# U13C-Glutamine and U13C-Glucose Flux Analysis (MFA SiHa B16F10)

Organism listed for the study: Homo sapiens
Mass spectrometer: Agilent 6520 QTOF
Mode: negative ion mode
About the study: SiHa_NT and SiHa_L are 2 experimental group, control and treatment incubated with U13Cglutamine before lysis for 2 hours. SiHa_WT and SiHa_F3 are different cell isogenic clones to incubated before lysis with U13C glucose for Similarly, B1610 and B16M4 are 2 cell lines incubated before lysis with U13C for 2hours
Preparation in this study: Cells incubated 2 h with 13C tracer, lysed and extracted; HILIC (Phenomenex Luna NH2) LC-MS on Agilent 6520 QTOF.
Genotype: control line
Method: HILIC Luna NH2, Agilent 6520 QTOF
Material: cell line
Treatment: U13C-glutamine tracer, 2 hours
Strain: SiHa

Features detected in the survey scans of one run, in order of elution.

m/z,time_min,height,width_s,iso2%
275.881,22.37,2.2e3,35,-
434.971,22.37,1.5e3,146,-
196.993,22.37,1.1e3,65,-
621.696,22.37,1.1e3,14,-
195.911,22.39,2.3e3,25,-
615.209,22.39,1.5e3,19,-
382.902,22.39,1.1e3,39,-
192.067,22.40,1.1e3,15,-
400.862,22.42,1.8e3,120,-
276.925,22.42,1.5e3,38,-
434.829,22.42,1.2e3,49,-
614.775,22.45,1.9e3,26,-
314.884,22.45,1.9e3,30,-
551.814,22.45,1.7e3,41,-
273.885,22.45,1.6e3,15,-
450.779,22.45,1.0e3,9,-
176.980,22.47,1.3e3,7,-
260.919,22.49,2.8e3,113,-
356.846,22.49,1.2e3,9,-
193.055,22.50,1.1e3,31,-
630.789,22.52,1.4e3,47,-
622.200,22.54,1.2e3,16,-
556.806,22.54,1.1e3,44,-
345.018,22.54,1.0e3,17,-
332.873,22.55,1.6e3,12,-
134.972,22.55,1.4e3,159,-
512.794,22.55,1.0e3,13,-
195.032,22.57,2.0e3,29,-
623.818,22.57,1.3e3,9,-
176.895,22.59,1.8e3,8,-
254.957,22.59,1.6e3,63,-
320.887,22.59,1.3e3,26,-
562.821,22.59,1.1e3,10,-
296.880,22.60,1.4e3,38,-
211.914,22.60,1.3e3,87,-
308.076,22.62,1.7e3,94,-
285.099,22.62,1.1e3,9,-
270.929,22.64,2.8e3,6,-
174.058,22.64,2.0e3,91,-
778.772,22.64,1.0e3,16,-
